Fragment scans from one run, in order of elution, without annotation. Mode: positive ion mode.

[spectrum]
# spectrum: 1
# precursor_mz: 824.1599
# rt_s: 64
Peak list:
132.1015:9
203.0936:3
203.1395:45
204.1441:4
622.0300:100
623.0334:17
624.0397:6

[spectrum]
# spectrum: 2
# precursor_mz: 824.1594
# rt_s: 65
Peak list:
132.0999:4
157.1325:6
203.1384:41
204.1422:7
622.0275:100
623.0334:15
624.0513:3

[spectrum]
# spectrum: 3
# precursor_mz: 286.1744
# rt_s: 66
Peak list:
86.0967:3
100.0598:4
105.0676:4
110.0327:5
110.0699:9
115.0432:4
129.1011:10
130.0826:3
136.0138:16
141.0986:3
143.0741:3
143.1167:6
147.1122:11
152.0601:4
153.0394:100
154.0252:18
163.0851:4
175.1176:4
176.0543:4
187.1068:3
196.0797:5
197.1007:3
212.1316:3
215.1424:3
220.0514:4
280.1568:4
284.1320:4

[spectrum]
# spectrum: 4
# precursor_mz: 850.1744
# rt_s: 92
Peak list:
183.1473:4
215.1004:3
229.1525:100
230.1570:13
231.1709:12
622.0320:3

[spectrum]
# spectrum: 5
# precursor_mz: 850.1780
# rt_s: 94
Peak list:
229.1537:100
230.1590:19
231.1714:21

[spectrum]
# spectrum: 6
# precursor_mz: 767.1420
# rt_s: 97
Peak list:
86.0983:7
129.0905:4
146.1165:27
148.1349:5
293.1043:5
311.1071:4
449.1977:4
544.2435:4
622.0282:100
622.7952:4
623.0239:21
624.0373:6
751.3469:4

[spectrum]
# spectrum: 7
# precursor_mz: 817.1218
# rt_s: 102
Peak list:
97.0266:4
135.0771:5
136.0747:22
137.0583:8
147.0445:6
179.0687:29
180.0702:6
196.0576:5
196.0982:100
197.0985:16
209.0871:5
248.1555:5
285.1151:5
357.2115:5
437.1920:5
536.1112:5
622.0296:75
623.0407:18
624.0170:6

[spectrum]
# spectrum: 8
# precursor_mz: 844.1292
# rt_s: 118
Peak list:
148.0655:3
177.0978:4
223.1060:11
225.0722:3
225.1173:3
450.2230:3
621.9235:3
622.0297:100
623.0322:13
627.2758:3

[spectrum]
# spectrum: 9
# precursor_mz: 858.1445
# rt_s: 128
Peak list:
166.0874:29
167.0901:6
191.1181:6
237.1226:52
238.1291:6
283.0474:3
341.1752:4
379.1656:4
384.1721:3
395.1776:3
616.2086:3
621.9830:18
622.0297:100
623.0334:14
658.1901:4

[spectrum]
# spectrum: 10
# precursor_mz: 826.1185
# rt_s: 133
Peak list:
188.0705:54
189.0738:7
205.0943:17
622.0280:100
623.0352:12

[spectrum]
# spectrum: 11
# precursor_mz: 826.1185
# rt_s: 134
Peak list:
188.0699:58
189.0732:7
205.0973:19
206.0980:3
622.0291:100
623.0295:10

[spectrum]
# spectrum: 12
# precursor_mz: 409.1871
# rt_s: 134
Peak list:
110.0238:4
116.0711:4
117.0666:3
118.0628:6
136.0707:5
141.1022:7
144.0790:15
145.0848:3
146.0603:60
159.0559:3
159.0797:4
160.0766:3
165.0684:4
166.0808:5
170.0586:4
188.0701:100
189.0763:9
205.0933:4
212.0933:7

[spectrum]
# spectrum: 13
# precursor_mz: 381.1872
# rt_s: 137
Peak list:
120.0798:7
136.0634:8
162.0788:10
188.0592:5
192.0513:8
197.1308:4
206.0652:3
215.1352:3
219.1311:6
234.0605:13
243.1417:4
252.0710:100
261.1476:4
297.1445:3
325.1400:4

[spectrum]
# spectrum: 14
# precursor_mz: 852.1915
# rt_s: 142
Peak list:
116.0715:6
132.1114:4
185.1648:4
213.1610:5
229.1541:34
231.1686:100
232.1774:7
384.1118:7
462.1009:3
622.0314:50
623.0406:9

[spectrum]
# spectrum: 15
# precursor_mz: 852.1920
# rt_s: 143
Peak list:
116.0732:5
132.1013:4
229.1569:16
230.1544:4
231.1695:100
232.1442:4
232.1730:15
384.1161:3
385.1299:4
622.0280:33
623.0316:4

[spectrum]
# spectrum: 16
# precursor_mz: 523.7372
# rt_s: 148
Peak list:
102.0531:28
136.0705:14
147.0757:12
155.0836:12
159.0730:15
162.0927:13
173.0907:21
181.0531:11
184.0599:13
187.1073:37
190.0865:10
199.0745:14
201.0859:24
201.1230:20
204.1306:36
213.0901:16
217.0834:100
231.0991:17
235.0906:11
243.1104:10
244.1337:15
245.0764:70
246.0813:17
272.1148:12
279.1364:12
305.1790:19
322.1395:16
356.1089:16
359.1753:11
374.1122:23
402.2343:57
403.2417:17
439.2178:11
445.1593:11
473.2686:32
474.2702:16

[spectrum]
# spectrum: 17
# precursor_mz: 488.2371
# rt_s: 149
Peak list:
84.0440:13
102.0573:13
110.0702:21
116.0667:14
129.0967:22
155.1158:12
156.0792:18
161.0892:13
171.1073:21
173.0946:25
173.1291:12
185.0908:38
185.1635:19
187.1078:14
195.1108:12
197.1301:17
200.1233:16
201.1198:19
214.1544:12
215.1379:100
216.1161:12
227.1003:28
228.1355:12
240.1355:16
243.1352:13
244.1293:59
244.1664:15
245.1058:12
257.1227:12
258.0982:14
258.1496:22
259.0920:24
302.1699:13
304.1540:15
330.1549:16
342.2112:14

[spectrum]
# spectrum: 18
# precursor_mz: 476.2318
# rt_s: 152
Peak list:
86.0970:16
104.0534:10
116.0684:13
129.1000:17
130.0488:16
145.0576:13
159.0757:10
169.0958:10
169.1348:11
187.1050:100
188.1081:12
189.0690:22
199.1085:14
199.1788:12
201.0891:9
201.1207:14
203.1103:12
205.0768:9
213.0880:12
215.1395:11
216.0937:16
217.0868:11
217.1363:18
227.1050:11
229.1180:9
243.1096:11
244.1289:33
245.1309:13
248.1264:14
256.1258:12
257.1327:10
260.0872:43
261.0859:9
288.1511:12
290.1310:10
397.1885:17

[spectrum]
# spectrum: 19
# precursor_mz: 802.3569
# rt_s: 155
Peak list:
86.0981:11
120.0793:11
136.0631:10
180.1008:78
213.0875:43
214.0920:17
216.0939:10
242.1491:17
243.1066:23
298.1775:13
308.1604:16
326.1703:34
327.1335:15
327.1656:13
343.1969:12
344.1599:15
349.1381:18
356.1837:15
384.1849:14
442.1508:18
454.2241:40
455.2385:13
459.1783:11
477.1914:28
479.1994:14
568.2783:17
569.2736:16
590.2791:13
622.0277:100
623.0420:24
669.3173:24
670.3305:10
785.3351:25
786.3417:12
799.4078:10
802.3685:79

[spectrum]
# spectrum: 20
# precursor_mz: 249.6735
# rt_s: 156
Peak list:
84.0255:6
86.0953:43
95.0525:9
103.0213:6
104.0526:7
110.0738:19
116.0734:10
120.0690:6
126.0569:6
129.1035:8
130.0803:10
132.0804:6
136.0578:6
136.0949:6
139.0450:6
140.0844:19
141.0953:6
143.0840:8
149.0341:6
157.1051:6
166.0583:7
175.1181:100
176.0952:6
190.0561:8
194.1207:7
195.1035:9
204.0779:8
207.0862:7
208.1156:7
209.9954:6
220.0661:6
236.1218:6

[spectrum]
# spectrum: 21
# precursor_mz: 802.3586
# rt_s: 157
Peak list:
120.0801:23
180.1010:49
181.1017:9
230.1125:4
302.1094:3
341.1813:6
396.1997:4
622.0289:100
623.0298:16
624.0280:5
802.3625:4

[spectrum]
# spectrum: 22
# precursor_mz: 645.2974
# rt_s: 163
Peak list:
110.0709:13
129.1058:5
138.0622:4
147.0768:9
156.0777:13
157.0792:5
185.0914:9
199.1092:5
204.0846:5
213.0860:7
216.0947:4
235.1185:25
237.1202:7
242.1529:4
244.1284:9
245.1138:9
253.1277:100
254.1313:18
258.1088:12
259.0831:4
276.1197:9
315.1315:5
326.1689:5
359.1834:5
361.1317:5
365.1863:5
368.1592:5
372.1645:7
386.1721:5
400.2189:6
486.2567:6
501.2174:6
630.2546:7
642.2490:73
642.3344:7
643.2549:39

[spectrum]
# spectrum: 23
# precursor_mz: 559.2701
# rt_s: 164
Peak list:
129.1032:15
136.0747:19
147.0758:33
183.1461:46
184.1526:20
187.0649:22
187.1101:13
200.1013:21
201.1216:15
203.0984:20
207.1106:20
211.1416:31
213.0928:12
215.1346:19
217.0884:13
217.1161:38
218.1141:25
227.1015:17
229.0925:100
230.0853:14
243.1278:18
244.0991:17
244.1280:20
245.0796:23
245.1116:40
259.0968:13
272.1718:65
302.1684:13
310.1721:17
314.1801:18
316.1459:26
342.1751:50
343.1708:16
415.2139:13
502.7241:14
503.2228:16

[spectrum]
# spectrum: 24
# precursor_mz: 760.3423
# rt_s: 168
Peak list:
86.0978:13
129.1028:23
130.1034:6
185.0932:6
185.1259:5
211.1442:8
213.0847:16
214.0838:8
249.1028:26
298.1730:10
326.1705:55
327.1734:9
343.1980:8
359.1518:6
376.1616:6
377.2026:38
378.2107:12
389.1640:6
400.2202:7
412.1590:6
415.2190:9
454.2276:31
478.2556:20
573.2784:5
602.2692:5
608.3870:9
622.0247:7
736.3423:7
745.4579:6
751.3312:7
751.8344:8
752.3607:6
757.3621:21
757.4141:29
758.4008:28
760.3425:100

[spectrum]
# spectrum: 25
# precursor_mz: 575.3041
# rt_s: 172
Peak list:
120.0773:4
129.1029:4
157.1031:4
185.1640:100
186.1678:15
187.1088:9
189.0882:6
201.1228:5
213.1595:46
214.1588:7
215.1385:17
217.0822:7
229.1223:6
229.1532:6
230.1149:4
234.1426:11
242.1541:7
243.1330:7
244.1255:5
245.1090:6
259.0903:4
290.1006:5
302.1262:4
316.1039:4
327.1661:4
333.2075:8
343.1594:4
345.1471:4
347.1657:4
353.2159:4
411.2132:4
429.2207:4
432.2761:4
573.3011:4
573.3351:4
575.3121:8

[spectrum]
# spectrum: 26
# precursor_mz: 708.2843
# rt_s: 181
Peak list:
101.0687:8
129.1032:12
136.0749:8
147.0744:9
156.0751:13
169.1316:9
171.1171:9
185.0881:14
186.1202:11
187.0727:14
187.1122:14
188.0771:8
193.0891:8
195.1051:9
199.1104:11
201.1216:15
204.0872:9
207.1121:36
215.1386:8
217.0791:15
223.0748:8
227.1022:20
228.1042:9
228.1389:11
230.0754:10
235.1087:18
240.1337:13
244.1348:9
292.1295:8
302.1311:100
303.1430:12
315.1615:10
339.1987:11
344.1986:8
407.1539:10
469.2461:8

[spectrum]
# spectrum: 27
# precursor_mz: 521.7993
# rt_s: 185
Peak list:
86.0966:39
120.0776:18
136.0760:22
146.0896:14
147.0795:19
173.1294:15
186.1224:12
187.1091:19
197.1256:15
199.1050:17
200.1380:100
201.1327:16
212.0994:12
213.0916:18
217.1175:15
225.1255:18
228.1347:100
229.1289:13
239.1118:23
240.0930:18
244.1288:29
257.1223:15
263.1382:38
270.1403:13
279.0969:11
279.1298:36
288.1361:12
310.1778:17
341.2198:19
374.1711:12
438.2210:18
450.2198:15
467.2437:20
468.2237:18
486.2251:19
501.2451:15

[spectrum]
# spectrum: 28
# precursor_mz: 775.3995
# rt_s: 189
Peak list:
147.0744:8
240.1311:19
244.1266:11
302.1718:11
304.1476:10
311.1720:8
332.1420:10
342.1346:18
344.1478:8
360.1424:19
373.1697:33
374.1782:14
377.1370:14
412.2154:13
413.1668:100
414.1660:10
426.2330:8
431.1765:59
432.1693:23
434.2258:8
456.2830:23
457.2471:8
502.1885:9
513.3049:13
554.2871:10
599.2662:13
606.3044:16
653.3561:9
670.3016:26
671.3132:8
671.3673:15
672.3610:10
696.3207:8
772.3413:11
772.4301:31
773.4026:34

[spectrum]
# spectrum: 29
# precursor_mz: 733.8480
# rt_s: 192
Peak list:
147.0758:6
187.0722:6
204.0855:5
229.1192:8
230.1199:5
245.0744:20
248.1631:12
260.1587:6
286.1317:8
288.1161:16
316.1132:100
317.1169:16
326.1736:6
349.2071:29
378.1964:9
387.1506:94
388.1532:15
389.1516:8
415.1832:6
445.2253:12
446.2323:16
451.2197:5
457.2341:11
462.2961:7
486.2255:29
487.2244:6
528.2695:7
529.2632:8
611.2977:7
678.3581:6
702.2821:6
716.3350:6
730.2927:7
730.3494:8
731.3704:17
732.3465:18

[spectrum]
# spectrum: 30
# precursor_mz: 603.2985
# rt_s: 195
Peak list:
129.0974:23
143.1162:79
147.0409:14
147.0747:18
148.0581:30
156.0734:15
159.0948:17
171.1125:77
185.0929:19
185.1304:19
199.1045:18
200.1363:21
201.1235:62
202.0839:14
213.0877:21
215.1371:29
228.0975:14
228.1351:100
229.1234:30
231.0931:21
240.1396:15
243.1315:21
244.1270:23
245.0796:25
245.1130:20
263.0871:66
264.0884:16
270.1436:19
272.1601:17
286.1397:20
301.1109:16
313.2214:49
331.1589:14
341.2171:20
344.1455:16
344.1793:18

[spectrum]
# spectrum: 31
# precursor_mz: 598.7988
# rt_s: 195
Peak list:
129.1013:23
136.0773:14
183.0761:24
187.0705:33
187.1069:20
187.1419:14
211.1407:13
213.1540:14
217.1209:39
226.1237:17
227.1101:14
229.1562:15
235.1087:21
243.1043:21
244.0874:17
244.1278:76
244.1592:16
245.1272:14
258.1092:17
263.1378:18
288.1164:14
316.1124:100
341.2231:14
356.2262:19
359.1521:21
369.1413:15
374.1973:13
384.2212:18
387.1520:67
387.1953:17
388.1533:29
394.1771:13
458.1862:55
459.1867:16
482.3062:45
543.2421:15

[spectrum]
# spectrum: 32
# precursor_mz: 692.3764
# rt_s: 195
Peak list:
102.0562:7
157.0967:5
173.0879:6
201.1233:7
213.0870:13
213.1252:9
227.0975:6
240.1337:26
241.0809:13
242.1440:6
245.1110:15
259.0950:17
300.1909:5
311.1735:7
316.1076:7
316.1523:6
332.1510:7
342.0848:6
342.1294:75
343.1360:15
360.1371:26
361.1457:9
385.1659:7
413.1664:100
414.1714:21
414.2063:8
415.1724:9
431.1755:31
432.1915:9
479.2581:8
480.2606:10
544.2418:6
689.3597:13
689.4097:5
690.3224:18
692.3741:11

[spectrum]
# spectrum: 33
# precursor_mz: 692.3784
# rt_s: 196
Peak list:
102.0557:8
136.0771:10
169.0981:7
187.1079:9
201.1252:7
213.0863:9
213.1255:17
215.1435:7
226.1158:7
240.1341:32
241.0822:17
245.1025:14
259.0961:13
302.1404:8
316.1180:11
316.1537:7
316.1805:7
324.1206:11
342.1279:100
343.1312:17
348.1767:8
360.1394:60
387.1421:6
413.1658:100
414.1705:29
428.2557:10
431.1803:35
432.1780:19
456.2519:6
479.2670:14
544.2635:7
637.3491:8
639.3229:7
690.3270:19
690.3735:15
692.3869:10

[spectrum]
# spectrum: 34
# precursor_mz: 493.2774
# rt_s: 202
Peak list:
102.0546:15
120.0844:21
129.1000:29
130.0465:10
147.0739:19
155.0798:13
156.0759:14
159.0762:10
169.1007:9
173.1268:14
183.1484:11
187.1082:8
197.1237:9
201.1208:26
219.0753:9
219.1260:9
227.1029:11
227.1712:9
229.1550:26
229.1990:14
230.1257:10
237.1291:23
240.1371:16
243.1310:10
251.1394:12
253.1215:9
265.0875:25
269.1170:10
277.1168:11
279.1343:29
280.1339:12
294.1352:8
299.1631:9
450.2343:15
464.2547:12
493.2780:100

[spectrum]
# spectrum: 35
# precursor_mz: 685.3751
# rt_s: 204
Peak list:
129.0648:32
187.1058:24
200.1031:100
201.1217:18
215.1379:17
217.1306:33
218.1347:20
228.1320:19
243.1118:23
300.1678:22
314.1445:29
328.1610:53
354.1398:18
356.1953:18
397.1761:18
425.1782:67
426.1843:21
427.2293:34
442.2069:49
447.2530:19
452.2535:16
458.2638:22
471.2500:22
472.2455:18
500.2686:19
510.2666:32
523.2870:19
527.2979:25
538.2621:93
539.2604:22
555.2894:96
556.2923:32
651.3452:26
668.3688:71
669.3727:23
685.3774:69

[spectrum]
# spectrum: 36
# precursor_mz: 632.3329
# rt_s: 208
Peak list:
141.1011:19
159.1101:24
169.0982:26
171.1124:15
185.1321:16
187.1068:43
200.1030:21
201.1235:21
203.1023:17
213.1192:12
215.1382:32
217.1155:22
226.1159:13
227.0966:14
229.1551:24
230.1162:16
243.1318:22
243.1737:12
244.0847:13
244.1284:23
272.1682:100
273.1737:12
279.0964:12
281.1542:13
284.1617:15
284.1930:20
302.1623:12
314.1577:14
358.1817:15
371.1963:16
384.1960:12
432.1934:13
455.2408:21
539.2907:20
630.3491:16
632.3318:39

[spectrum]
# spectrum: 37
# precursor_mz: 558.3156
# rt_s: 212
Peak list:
102.0520:33
129.1034:39
130.0506:38
141.1007:46
169.0962:87
183.1499:19
185.0939:23
187.0712:17
199.0678:18
201.1211:27
213.0853:24
215.1405:37
227.1021:30
229.1112:20
229.1541:47
240.1364:100
241.0792:70
242.1473:20
244.1642:16
258.1420:17
270.1042:21
286.1748:17
300.1506:20
311.1723:35
314.1398:17
342.1274:66
342.1865:18
358.1968:87
359.2008:39
360.1384:26
408.2242:25
409.2263:17
413.1646:38
414.1752:16
431.1725:20
558.3185:17

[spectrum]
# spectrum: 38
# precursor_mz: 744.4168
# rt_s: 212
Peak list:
136.0753:9
185.1251:13
201.1241:14
204.0844:9
213.0832:11
213.1193:11
215.1355:23
229.1567:16
241.0821:18
244.1312:13
259.0919:16
316.1158:11
329.1843:10
342.1304:53
343.1409:13
360.1372:35
360.1686:14
373.1710:14
374.1857:10
402.2092:13
413.1684:100
414.1659:21
431.1772:62
444.2224:8
456.2110:9
456.2890:10
458.2439:9
467.1915:9
467.2624:10
479.2654:9
506.2694:11
511.2823:12
516.2256:9
742.3250:13
742.3572:12
744.4259:25

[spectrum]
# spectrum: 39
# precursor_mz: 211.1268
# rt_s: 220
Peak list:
87.0983:6
95.0507:5
110.0703:100
111.9811:7
122.0704:6
129.1002:6
130.0834:6
145.0785:10
153.0701:6
162.1043:12
178.1317:17
191.1279:7
209.1502:6

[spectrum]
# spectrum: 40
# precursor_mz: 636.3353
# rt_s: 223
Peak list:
86.0958:15
110.0683:16
120.0797:14
129.1007:14
147.0752:34
156.0770:14
159.0841:13
173.1249:19
185.1646:16
187.1071:16
201.0943:13
212.1173:13
213.1162:21
213.1532:15
217.0859:19
226.0824:13
229.1525:14
231.1024:16
244.1287:19
244.1633:29
245.1137:14
258.1038:19
273.1591:17
286.1402:13
302.1840:14
325.1557:13
358.1724:36
372.1826:14
425.2372:16
443.2585:28
453.2418:16
455.2503:14
471.2505:22
627.3152:13
634.2852:14
636.3298:100

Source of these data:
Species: Mus musculus
MS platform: maXis
Sample: health: healthy; method: C18 reverse phase, ESI positive, maXis Impact HD; material: duodenum; treatment: gavage of Taurocholic acid; extract: methanol-water (7:3); background: antibiotic treated (ampicillin, vancomycin, neomycin, metronidazole)
Data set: Antibiotic Mice All Tissue
Keywords: Antibiotics, Bile Acids, Mice tissue
Accession: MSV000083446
